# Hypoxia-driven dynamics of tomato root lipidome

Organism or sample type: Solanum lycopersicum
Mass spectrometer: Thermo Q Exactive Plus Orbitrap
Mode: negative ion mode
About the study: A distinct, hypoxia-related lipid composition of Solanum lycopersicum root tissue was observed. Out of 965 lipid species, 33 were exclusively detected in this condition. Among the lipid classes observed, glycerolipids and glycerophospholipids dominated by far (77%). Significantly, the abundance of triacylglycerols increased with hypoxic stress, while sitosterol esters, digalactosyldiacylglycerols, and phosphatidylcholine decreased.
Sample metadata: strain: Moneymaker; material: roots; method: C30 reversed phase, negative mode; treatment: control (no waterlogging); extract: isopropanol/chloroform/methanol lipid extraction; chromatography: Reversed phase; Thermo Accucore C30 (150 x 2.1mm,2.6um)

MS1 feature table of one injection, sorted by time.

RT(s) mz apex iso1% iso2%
4 226.9781 5.9e4 - -
8 100.9245 3.4e5 - -
9 144.9162 6.8e4 - -
9 115.8791 6.0e4 - -
9 100.9245 3.4e5 - -
9 133.9223 3.0e5 - -
10 101.9400 2.5e5 - -
10 144.9175 6.3e4 - -
11 100.9245 3.3e5 - -
11 114.9327 2.4e5 - -
12 133.9223 2.7e5 - -
12 117.9177 2.4e5 - -
12 148.9379 6.7e4 - -
12 115.9603 5.9e4 - -
12 112.9801 5.7e4 - -
14 101.9227 9.9e4 - -
14 113.9249 3.5e5 - -
15 133.9223 2.6e5 - -
17 226.9781 7.6e4 - -
17 158.9900 5.9e4 - -
18 118.9236 4.9e5 - -
19 144.9281 6.0e4 - -
19 113.9249 3.9e5 - -
19 117.9177 2.3e5 - -
19 148.9379 6.5e4 - -
20 113.0229 6.1e4 - -
21 100.9245 2.9e5 - -
21 117.9177 2.1e5 - -
23 293.1759 6.3e4 - -
23 112.9883 6.3e4 - -
25 100.9245 2.9e5 - -
25 117.9177 2.2e5 - -
25 113.0233 5.9e4 - -
25 118.9241 4.6e5 - -
25 134.9205 6.5e4 - -
25 117.9237 6.0e4 - -
25 144.9281 5.7e4 - -
28 118.9258 7.7e4 - -
29 113.0229 5.7e4 - -
31 100.9245 2.8e5 - -
31 133.9223 2.1e5 - -
35 113.0230 5.8e4 - -
36 133.9223 2.2e5 - -
38 133.9223 2.1e5 - -
38 114.9327 1.7e5 - -
38 118.9240 4.0e5 - -
40 118.9240 4.0e5 - -
40 113.0228 6.6e4 - -
41 100.9245 2.2e5 - -
41 117.9177 1.5e5 - -
41 193.9306 6.0e4 - -
41 134.9205 5.9e4 - -
41 148.9177 1.2e5 - -
42 100.9245 2.6e5 - -
42 133.9223 2.1e5 - -
42 148.9379 6.6e4 - -
43 117.9177 1.8e5 - -
43 118.9238 4.2e5 - -
43 146.9215 1.7e5 - -
46 342.8550 1.1e5 - -
48 133.9223 2.0e5 - -
48 115.0194 5.9e4 - -
49 146.9221 1.8e5 - -
49 148.9379 6.4e4 - -
49 113.9249 3.6e5 - -
49 100.9245 3.1e5 - -
49 114.9327 1.8e5 - -
49 322.7976 9.9e4 - -
50 165.8934 4.3e5 - -
50 181.8885 2.9e5 - -
50 135.8935 2.9e5 - -
50 163.8392 2.4e5 - -
50 173.8681 8.3e4 - -
51 132.8666 2.7e5 - -
51 261.9141 1.9e5 - -
51 134.8638 1.7e5 - -
51 112.9788 1.4e5 - -
51 183.8971 1.4e5 - -
51 136.8618 1.0e5 - -
53 172.9404 4.9e5 - -
53 120.9263 4.6e5 - -
53 160.9144 4.6e5 - -
53 230.8996 4.6e5 - -
53 312.8645 4.2e5 - -
53 113.0227 4.1e5 - -
53 385.1142 4.0e5 22 -
53 256.9028 3.9e5 - -
53 374.1246 3.4e5 - -
53 112.9798 3.4e5 - -
53 172.0242 3.3e5 - -
53 358.0830 3.0e5 - -
53 288.8587 3.0e5 - -
53 314.8615 2.8e5 - -
53 162.9115 2.6e5 - -
53 286.8617 2.6e5 - -
53 309.1192 2.3e5 - -
53 145.0131 2.3e5 - -
53 250.0568 2.3e5 - -
53 270.8797 2.2e5 - -
53 380.8520 2.2e5 - -
53 324.8904 2.2e5 - -
53 304.8326 2.1e5 - -
53 265.0567 2.1e5 - -
53 112.9875 2.1e5 - -
53 361.0699 1.9e5 - -
53 623.2400 1.8e5 40 -
53 299.0904 1.8e5 - -
53 366.0928 1.8e5 - -
53 188.9145 1.7e5 - -
53 431.1925 1.7e5 - -
53 257.0890 1.6e5 - -
53 242.0244 1.6e5 - -
53 559.1280 1.6e5 - -
53 510.1536 1.5e5 - -
53 565.1928 1.4e5 - -
53 217.0536 1.3e5 - -
53 276.8329 1.2e5 - -
53 294.8038 1.2e5 - -
53 115.0022 1.2e5 - -
53 669.2458 1.2e5 - -
53 204.0508 1.2e5 - -
53 282.1134 1.2e5 - -
53 296.8007 1.1e5 - -
53 423.0884 1.1e5 - -
53 129.9745 1.1e5 - -
53 449.1452 1.1e5 - -
53 200.0195 1.1e5 - -
53 442.8938 1.0e5 - -
53 458.8682 1.0e5 - -
53 251.8852 9.6e4 - -
53 182.9765 8.6e4 - -
53 329.0873 8.1e4 - -
53 313.1426 8.0e4 - -
53 239.0327 7.4e4 - -
53 376.9037 6.1e4 - -
54 332.9220 5.1e5 - -
54 391.0803 4.0e5 18 33
54 111.0074 3.8e5 - -
54 112.9884 3.7e5 - -
54 337.1508 3.1e5 - -
54 298.8874 3.0e5 - -
54 131.0337 2.7e5 - -
54 348.0538 2.7e5 - -
54 327.1217 2.6e5 - -
54 374.9067 2.5e5 - -
54 390.8808 2.5e5 - -
54 261.1343 2.1e5 - -
54 186.1128 2.1e5 - -
54 308.9162 2.0e5 - -
54 152.9950 2.0e5 - -
54 338.8669 2.0e5 - -
54 400.9092 1.9e5 - -
54 469.1931 1.7e5 - -
54 391.1616 1.7e5 - -
54 401.1089 1.6e5 - -
54 383.1480 1.6e5 - -
54 296.0823 1.6e5 - -
54 365.1373 1.6e5 - -
54 459.1640 1.5e5 - -
54 393.1773 1.4e5 - -
54 474.1769 1.3e5 - -
54 382.8490 1.3e5 - -
54 421.1634 1.2e5 - -
54 377.1456 1.1e5 - -
54 226.0119 1.0e5 - -
54 266.9325 9.8e4 - -
54 354.8502 9.5e4 - -
54 189.0033 9.4e4 - -
54 461.1618 9.2e4 - -
54 297.1112 9.1e4 - -
54 371.1354 8.9e4 - -
54 375.1661 8.7e4 - -
54 475.2186 8.6e4 - -
54 112.9909 8.5e4 - -
54 403.1400 7.1e4 - -
54 279.0884 7.0e4 - -
54 433.2079 6.7e4 - -
54 112.9763 6.3e4 - -
56 114.9885 4.7e5 - -
56 112.9458 3.5e5 - -
56 357.1070 9.5e4 - -
56 381.1319 9.1e4 - -
56 447.1499 8.7e4 - -
56 137.0344 7.8e4 - -
56 416.8832 7.2e4 - -
56 112.9723 7.1e4 - -
57 244.8879 3.9e5 - -
57 112.9803 3.3e5 - -
57 170.8917 3.1e5 - -
57 113.0239 2.3e5 - -
57 384.9355 1.7e5 - -
57 235.0607 1.1e5 - -
57 359.1334 1.1e5 - -
57 231.0871 8.1e4 - -
59 228.1601 4.9e5 - -
59 222.9057 4.4e5 - -
59 379.1253 4.4e5 - -
59 217.1077 4.2e5 - -
59 181.0498 4.2e5 - -
59 163.0238 4.1e5 - -
59 407.1562 3.8e5 - -
59 159.0652 3.2e5 - -
59 239.1054 3.1e5 - -
59 166.9423 2.9e5 - -
59 177.0185 2.9e5 - -
59 167.0340 2.9e5 - -
59 332.9922 2.8e5 - -
59 130.9430 2.6e5 - -
59 149.0233 2.5e5 - -
59 260.8621 2.5e5 - -
59 176.8997 2.4e5 - -
59 301.0716 2.2e5 - -
59 365.0182 2.2e5 - -
59 161.0809 2.1e5 - -
59 157.0496 2.1e5 - -
59 270.0564 2.0e5 - -
59 198.0401 2.0e5 - -
59 215.0921 1.9e5 - -
59 202.9028 1.9e5 - -
59 227.0920 1.8e5 - -
59 214.1444 1.8e5 - -
59 195.0290 1.8e5 - -
59 212.0196 1.7e5 - -
59 127.0364 1.7e5 - -
59 232.0824 1.6e5 - -
59 203.0919 1.6e5 - -
59 260.9163 1.5e5 - -
59 210.0402 1.5e5 - -
59 155.0703 1.4e5 - -
59 193.0498 1.4e5 - -
59 197.0278 1.4e5 - -
59 318.0619 1.3e5 - -
59 237.0764 1.3e5 - -
59 238.8799 1.2e5 - -
59 393.0495 1.2e5 - -
59 159.0288 1.1e5 - -
59 213.0765 1.1e5 - -
59 273.1345 1.0e5 - -
59 164.0343 9.6e4 - -
59 157.0107 9.5e4 - -
59 289.0239 9.3e4 - -
59 225.0073 8.1e4 - -
59 333.1931 7.8e4 - -
59 112.0027 7.3e4 - -
59 275.1504 5.8e4 - -
61 189.1125 4.9e5 - -
61 215.1284 4.7e5 - -
61 287.0022 4.4e5 - -
61 232.8831 4.3e5 - -
61 175.0967 4.3e5 - -
61 269.1396 4.3e5 - -
61 156.9799 4.1e5 - -
61 199.0969 4.0e5 - -
61 287.1502 3.5e5 - -
61 249.0614 3.2e5 - -
61 117.0544 3.0e5 - -
61 213.1127 2.9e5 - -
61 169.0861 2.7e5 - -
61 297.1709 2.7e5 - -
61 239.0924 2.6e5 - -
61 238.0719 2.5e5 - -
61 157.0860 2.4e5 - -
61 336.8589 2.4e5 - -
61 231.1599 2.3e5 - -
61 228.9932 2.2e5 - -
61 218.9048 2.1e5 - -
61 231.1235 2.1e5 - -
61 177.0548 2.1e5 - -
61 257.1395 2.0e5 - -
61 243.1235 2.0e5 - -
61 253.1082 1.8e5 - -
61 103.0386 1.8e5 - -
61 165.0547 1.8e5 - -
61 179.0341 1.8e5 - -
61 135.0439 1.8e5 - -
61 283.1552 1.8e5 - -
61 257.1032 1.8e5 - -
61 168.0293 1.8e5 - -
61 285.1343 1.7e5 - -
61 154.0135 1.7e5 - -
61 379.1614 1.7e5 - -
61 117.0179 1.7e5 - -
61 479.2137 1.7e5 - -
61 341.1970 1.6e5 - -
61 229.1078 1.6e5 - -
61 245.1393 1.6e5 - -
61 197.0812 1.5e5 - -
61 207.0657 1.5e5 - -
61 325.1657 1.5e5 - -
61 311.1868 1.5e5 - -
61 163.0391 1.4e5 - -
61 493.2287 1.4e5 - -
61 143.0702 1.4e5 - -
61 195.0655 1.4e5 - -
61 201.0761 1.3e5 - -
61 162.0186 1.3e5 - -
61 281.1394 1.3e5 - -
61 519.1086 1.3e5 - -
61 497.2241 1.3e5 - -
61 417.0619 1.3e5 - -
61 346.0758 1.2e5 - -
61 327.1815 1.2e5 - -
61 115.0750 1.2e5 - -
61 241.1080 1.2e5 - -
61 431.2287 1.1e5 - -
61 317.1607 1.1e5 - -
61 273.1709 1.1e5 - -
61 192.9957 1.1e5 - -
61 143.0338 1.0e5 - -
61 285.1707 1.0e5 - -
61 425.1816 1.0e5 - -
61 521.1245 9.9e4 - -
61 222.0768 9.8e4 - -
61 257.0345 9.6e4 - -
61 219.1235 9.5e4 - -
61 122.0234 9.3e4 - -
61 115.0387 8.3e4 - -
61 283.1186 8.0e4 - -
61 203.0555 7.9e4 - -
61 583.2604 7.8e4 - -
61 323.1504 7.5e4 - -
61 175.0603 7.3e4 - -
61 297.1344 7.0e4 - -
62 235.1701 4.6e5 - -
62 227.1286 3.5e5 - -
62 229.1442 3.0e5 - -
62 241.0868 2.9e5 - -
62 288.9874 2.8e5 - -
62 251.0174 2.2e5 - -
62 303.1452 1.9e5 - -
62 513.1191 1.8e5 - -
62 299.1502 1.8e5 - -
62 183.1018 1.8e5 - -
62 217.1441 1.6e5 - -
62 315.1816 1.6e5 - -
62 185.1175 1.6e5 - -
62 112.9889 1.4e5 - -
62 337.1296 1.2e5 - -
62 267.0874 1.1e5 - -
62 259.1550 1.0e5 - -
62 346.2026 1.0e5 - -
62 105.0179 9.6e4 - -
62 331.1045 7.3e4 - -
62 301.2021 6.8e4 - -
64 316.0257 4.5e5 - -
64 251.9037 4.1e5 - -
64 231.9314 3.5e5 - -
64 271.0283 2.3e5 - -
64 152.0343 2.2e5 - -
64 199.8825 1.8e5 - -
64 272.0360 1.6e5 - -
64 318.0415 1.3e5 - -
64 198.8846 1.1e5 - -
64 199.1333 1.1e5 - -
64 209.1541 1.0e5 - -
64 269.1760 1.0e5 - -
66 196.8846 4.1e5 - -
66 165.9781 3.4e5 - -
66 241.1444 2.9e5 - -
66 181.9731 2.8e5 - -
66 239.0714 2.6e5 - -
66 195.8769 2.4e5 - -
66 421.2084 1.6e5 - -
66 112.9819 1.5e5 - -
66 166.0500 1.0e5 - -
66 381.1531 8.8e4 - -
66 146.9263 6.5e4 - -
67 193.0862 4.6e5 - -
67 243.1601 2.8e5 - -
67 391.1434 2.6e5 - -
67 343.1689 1.7e5 - -
67 326.2056 1.4e5 - -
67 356.1716 1.3e5 - -
67 423.1638 9.6e4 - -
67 345.1557 9.2e4 - -
67 281.1757 8.0e4 - -
67 296.1504 6.0e4 - -
69 329.1525 5.0e5 21 36
69 327.2177 4.9e5 25 -
69 201.1489 4.1e5 - -
69 387.2866 3.4e5 - -
69 393.1019 3.0e5 - -
69 329.1609 3.0e5 - -
69 392.0936 2.8e5 - -
69 255.1601 2.7e5 - -
69 257.1756 2.6e5 - -
69 413.0785 2.2e5 - -
69 207.1385 2.0e5 - -
69 357.2286 1.9e5 - -
69 313.0971 1.8e5 - -
69 195.1383 1.7e5 - -
69 343.2127 1.7e5 - -
69 215.1647 1.6e5 - -
69 365.0725 1.6e5 - -
69 271.1915 1.6e5 - -
69 295.1551 1.6e5 - -
69 313.2385 1.5e5 - -
69 457.2234 1.5e5 - -
69 318.1920 1.5e5 - -
69 211.1334 1.3e5 - -
